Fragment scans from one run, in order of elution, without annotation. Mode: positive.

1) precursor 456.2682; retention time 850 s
ion 456.2675: 1000
ion 389.2144: 99
ion 453.7875: 94
ion 389.7201: 79
ion 446.2741: 62
ion 210.1165: 59
ion 113.1351: 52
ion 133.0793: 50
ion 282.1797: 50
ion 389.6835: 47
ion 193.1254: 46
ion 326.0919: 43
ion 232.1283: 41
ion 326.2027: 40

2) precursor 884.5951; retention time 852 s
ion 884.5963: 1000
ion 311.2928: 999
ion 233.1898: 323
ion 713.4408: 275
ion 312.2890: 130
ion 277.2139: 126
ion 234.1946: 125
ion 714.4537: 107
ion 133.0833: 100
ion 89.0594: 96
ion 758.4769: 82
ion 331.1714: 78
ion 147.0801: 68
ion 801.4868: 66

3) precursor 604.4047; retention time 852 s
ion 537.3380: 1000
ion 177.1106: 349
ion 233.1855: 277
ion 277.2162: 248
ion 221.1413: 239
ion 491.2861: 176
ion 567.0925: 172
ion 175.1061: 164
ion 201.0015: 164
ion 559.3867: 156
ion 165.0923: 151
ion 166.0877: 134
ion 219.1691: 134
ion 500.3057: 134

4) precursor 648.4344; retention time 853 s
ion 648.4292: 1000
ion 581.3680: 567
ion 393.2124: 202
ion 234.1897: 163
ion 233.1870: 152
ion 582.3860: 150
ion 133.0868: 139
ion 645.3560: 134
ion 177.1136: 131
ion 221.1377: 121
ion 277.2165: 118
ion 265.1648: 108
ion 447.1014: 108
ion 365.2655: 105

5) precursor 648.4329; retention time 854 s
ion 581.3621: 1000
ion 89.0586: 406
ion 644.3755: 251
ion 582.3763: 215
ion 645.3754: 183
ion 233.1932: 171
ion 583.3627: 163
ion 147.0764: 159
ion 646.4337: 159
ion 352.8881: 143
ion 269.7193: 127
ion 311.8233: 127
ion 117.0912: 119
ion 152.9691: 119

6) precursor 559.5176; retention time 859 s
ion 559.5193: 1000
ion 553.3671: 77
ion 89.0586: 65
ion 403.2329: 57
ion 493.3031: 43
ion 133.0865: 42
ion 500.2912: 38
ion 219.1232: 37
ion 507.5040: 36
ion 158.9675: 34
ion 121.0592: 33
ion 188.1257: 33
ion 362.7274: 33
ion 227.1388: 31

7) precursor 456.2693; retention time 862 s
ion 456.2710: 1000
ion 454.2868: 142
ion 389.7158: 130
ion 389.2195: 114
ion 453.3042: 91
ion 302.1632: 56
ion 453.2054: 53
ion 235.9719: 51
ion 252.8732: 51
ion 447.2605: 51
ion 89.0535: 46
ion 133.0782: 44
ion 282.1833: 44
ion 412.9751: 44

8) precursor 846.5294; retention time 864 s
ion 846.5284: 1000
ion 842.5820: 140
ion 713.4454: 104
ion 843.5859: 96
ion 311.2975: 68
ion 89.0590: 58
ion 714.4598: 51
ion 435.2280: 42
ion 347.1695: 40
ion 278.2235: 39
ion 199.0938: 37
ion 331.1753: 31
ion 158.9645: 29
ion 234.1946: 28

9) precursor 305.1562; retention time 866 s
ion 305.1568: 1000
ion 303.1363: 156
ion 90.9772: 19
ion 168.9957: 19
ion 187.0510: 18
ion 241.0049: 17
ion 303.0997: 17

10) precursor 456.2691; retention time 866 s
ion 456.2730: 1000
ion 445.2755: 126
ion 233.1896: 108
ion 260.1651: 103
ion 292.1583: 79
ion 133.1016: 77
ion 199.1083: 77
ion 210.1112: 77
ion 166.0850: 74
ion 254.1466: 72
ion 254.8880: 72
ion 133.0821: 69
ion 199.0928: 69
ion 390.2173: 69

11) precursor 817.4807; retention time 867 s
ion 817.4698: 1000
ion 815.4367: 158
ion 757.4700: 114
ion 815.4863: 91
ion 815.5613: 67
ion 522.2786: 59
ion 581.3674: 59
ion 209.1502: 54
ion 758.4749: 52
ion 162.9941: 51
ion 814.6357: 43
ion 815.8383: 43
ion 174.9429: 35
ion 801.5107: 35

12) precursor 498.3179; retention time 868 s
ion 495.3189: 1000
ion 496.3222: 215
ion 226.9512: 134
ion 494.3137: 81
ion 433.2404: 66
ion 489.8092: 63
ion 89.0566: 56
ion 498.3214: 53
ion 133.0852: 47
ion 495.2547: 43
ion 487.3338: 34
ion 165.0936: 30
ion 234.1914: 30
ion 304.2183: 28

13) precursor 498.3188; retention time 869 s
ion 495.3195: 1000
ion 496.3213: 401
ion 226.9515: 176
ion 133.0842: 146
ion 177.1081: 107
ion 430.7671: 103
ion 188.1011: 99
ion 89.0588: 94
ion 431.2604: 87
ion 489.8151: 73
ion 113.1287: 65
ion 165.0941: 60
ion 321.2348: 59
ion 494.3158: 57

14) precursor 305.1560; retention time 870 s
ion 305.1562: 1000
ion 91.0519: 44
ion 212.2392: 41
ion 191.1428: 36
ion 303.1366: 35
ion 168.9935: 24
ion 263.1385: 21
ion 107.9684: 19
ion 80.9360: 17

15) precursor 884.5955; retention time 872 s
ion 884.5930: 1000
ion 233.1916: 177
ion 277.2105: 134
ion 867.5705: 106
ion 177.1120: 85
ion 89.0576: 74
ion 868.5740: 72
ion 121.0688: 59
ion 234.1945: 59
ion 713.4419: 59
ion 221.1319: 47
ion 147.0811: 45
ion 133.0862: 43
ion 165.0889: 43

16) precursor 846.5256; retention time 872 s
ion 846.5291: 1000
ion 842.5671: 119
ion 713.4431: 71
ion 714.4389: 46
ion 595.3327: 42
ion 843.5792: 39
ion 233.1913: 28
ion 825.5469: 26
ion 463.2594: 25
ion 523.2679: 25
ion 199.0922: 23
ion 243.1178: 23
ion 273.1255: 23
ion 773.4316: 23

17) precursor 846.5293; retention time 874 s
ion 846.5293: 1000
ion 842.5704: 133
ion 713.4512: 80
ion 419.2373: 77
ion 226.9515: 69
ion 133.0865: 57
ion 199.0943: 56
ion 595.3256: 50
ion 233.1876: 49
ion 243.1169: 49
ion 331.1677: 48
ion 271.1503: 44
ion 611.3325: 38
ion 773.4338: 36

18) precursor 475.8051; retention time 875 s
ion 89.0596: 1000
ion 121.0663: 449
ion 411.2300: 425
ion 133.0854: 384
ion 408.7532: 384
ion 467.7954: 364
ion 459.2777: 330
ion 409.2473: 316
ion 472.7507: 272
ion 475.8022: 259
ion 345.7431: 252
ion 467.2932: 245
ion 464.8145: 238
ion 277.2149: 231

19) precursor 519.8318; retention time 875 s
ion 508.8370: 1000
ion 511.8190: 919
ion 519.8304: 744
ion 133.0856: 713
ion 89.0610: 568
ion 455.2544: 518
ion 511.3092: 488
ion 453.2728: 457
ion 452.7794: 452
ion 177.1187: 437
ion 232.1240: 387
ion 277.2110: 387
ion 517.2267: 347
ion 517.3595: 327

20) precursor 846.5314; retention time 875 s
ion 846.5273: 1000
ion 842.5703: 301
ion 226.9480: 87
ion 843.5928: 67
ion 825.5555: 55
ion 277.2206: 45
ion 259.1171: 43
ion 298.9731: 35
ion 199.0978: 34
ion 713.4455: 34
ion 774.4312: 33
ion 773.4238: 31
ion 430.9133: 31
ion 303.1334: 30

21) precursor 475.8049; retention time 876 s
ion 459.2731: 1000
ion 89.0581: 738
ion 411.2302: 677
ion 133.0844: 600
ion 467.2891: 554
ion 465.3228: 549
ion 473.3254: 436
ion 200.9442: 431
ion 166.0910: 426
ion 467.7873: 369
ion 408.7391: 338
ion 277.2199: 328
ion 472.7555: 318
ion 233.1703: 308

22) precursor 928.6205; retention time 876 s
ion 928.6260: 1000
ion 226.9495: 379
ion 233.1886: 242
ion 133.0856: 227
ion 277.2168: 182
ion 234.1871: 158
ion 362.9238: 158
ion 89.0584: 139
ion 158.9626: 124
ion 911.6038: 81
ion 336.9239: 71
ion 912.5978: 71
ion 666.8595: 68
ion 801.4929: 68

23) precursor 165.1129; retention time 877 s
ion 165.1104: 1000
ion 148.0844: 526
ion 107.0587: 265
ion 124.0825: 101
ion 108.0613: 46

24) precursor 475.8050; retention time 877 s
ion 89.0605: 1000
ion 472.7555: 860
ion 409.2514: 853
ion 133.0837: 846
ion 121.0637: 832
ion 408.7536: 804
ion 459.2793: 734
ion 277.2165: 615
ion 464.8185: 524
ion 411.2325: 497
ion 411.7314: 490
ion 192.1055: 441
ion 475.7991: 441
ion 200.9485: 406

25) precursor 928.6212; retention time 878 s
ion 928.6220: 1000
ion 277.2161: 217
ion 233.1872: 113
ion 133.0864: 105
ion 911.6060: 87
ion 221.1431: 85
ion 913.5864: 85
ion 120.0767: 81
ion 121.0685: 76
ion 134.0888: 70
ion 166.0821: 70
ion 146.9006: 66
ion 134.1039: 60
ion 283.1726: 60

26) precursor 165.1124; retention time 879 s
ion 165.1152: 1000
ion 148.0855: 740
ion 107.0602: 421
ion 124.0862: 298
ion 84.0553: 67
ion 124.0679: 67
ion 160.8938: 38

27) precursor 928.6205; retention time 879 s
ion 928.6214: 1000
ion 133.0867: 311
ion 226.9532: 213
ion 177.1184: 175
ion 89.0590: 157
ion 200.9489: 121
ion 147.0719: 104
ion 815.8583: 104
ion 168.9948: 95
ion 925.4893: 86
ion 159.1114: 80
ion 699.7692: 80
ion 426.7708: 77
ion 265.9140: 71

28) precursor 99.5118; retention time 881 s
ion 97.0099: 1000
ion 88.0033: 397
ion 98.0061: 65
ion 89.0038: 60
ion 83.9968: 54
ion 78.9984: 45
ion 97.0797: 42
ion 96.9519: 35
ion 92.9489: 29

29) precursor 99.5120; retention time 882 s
ion 97.0090: 1000
ion 88.0053: 349
ion 98.0071: 340
ion 89.0020: 96
ion 78.9972: 56
ion 97.0562: 43
ion 87.0016: 40
ion 79.9994: 32
ion 97.0901: 31
ion 93.0041: 30
ion 92.9465: 25
ion 93.9583: 25
ion 90.9465: 23

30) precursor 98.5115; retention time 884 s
ion 87.0038: 1000
ion 96.0081: 463
ion 97.0079: 145
ion 88.0057: 46
ion 87.0497: 42
ion 96.9857: 37
ion 77.9954: 36
ion 86.0070: 34
ion 78.9982: 28
ion 89.9693: 22

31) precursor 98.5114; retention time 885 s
ion 87.0041: 1000
ion 96.0088: 799
ion 97.0098: 163
ion 90.9486: 99
ion 88.0043: 71
ion 77.9992: 68
ion 88.0192: 28
ion 87.1238: 25
ion 96.0311: 24
ion 95.0103: 13

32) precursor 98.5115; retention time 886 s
ion 96.0082: 1000
ion 87.0039: 860
ion 97.0091: 198
ion 77.9988: 96
ion 88.0045: 85
ion 94.0066: 47
ion 74.9426: 41
ion 82.9770: 38
ion 88.0208: 38
ion 88.9515: 36
ion 83.1067: 28
ion 90.9486: 20

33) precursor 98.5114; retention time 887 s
ion 87.0045: 1000
ion 96.0079: 656
ion 77.9984: 119
ion 90.9476: 107
ion 88.0079: 40
ion 88.9507: 29

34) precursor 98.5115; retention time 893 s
ion 87.0040: 1000
ion 96.0080: 666
ion 90.9466: 43
ion 86.0082: 22
ion 88.0048: 16
ion 86.9049: 16
ion 87.1123: 14
ion 76.9962: 13
ion 87.0631: 13
ion 77.9984: 12
ion 95.9879: 11

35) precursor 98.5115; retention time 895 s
ion 87.0041: 1000
ion 96.0091: 960
ion 77.9981: 75
ion 90.9481: 40
ion 97.0089: 27
ion 86.0060: 19
ion 88.0035: 17
ion 87.0806: 16
ion 95.9851: 11
ion 94.0293: 11

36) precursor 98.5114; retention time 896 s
ion 87.0035: 1000
ion 96.0088: 759
ion 90.9458: 60
ion 77.9999: 49
ion 97.0093: 44
ion 86.0067: 41
ion 95.0107: 28
ion 81.9632: 20
ion 88.0062: 19
ion 96.0979: 11

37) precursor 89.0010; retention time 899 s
ion 87.0039: 1000
ion 78.0004: 75
ion 86.9800: 52
ion 87.1121: 41
ion 86.0082: 40

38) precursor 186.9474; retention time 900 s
ion 181.9526: 1000
ion 163.9413: 768
ion 141.9606: 282
ion 179.9805: 208
ion 145.9251: 192
ion 118.9413: 184
ion 128.9508: 155
ion 144.9584: 143
ion 102.9507: 135
ion 134.9629: 122
ion 118.9698: 118
ion 153.9558: 114
ion 135.9462: 110
ion 121.0834: 106

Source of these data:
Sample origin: Citrus sinensis
Instrument: maXis 4G
Extract: ethanol (100%)
Material: leaf
Project: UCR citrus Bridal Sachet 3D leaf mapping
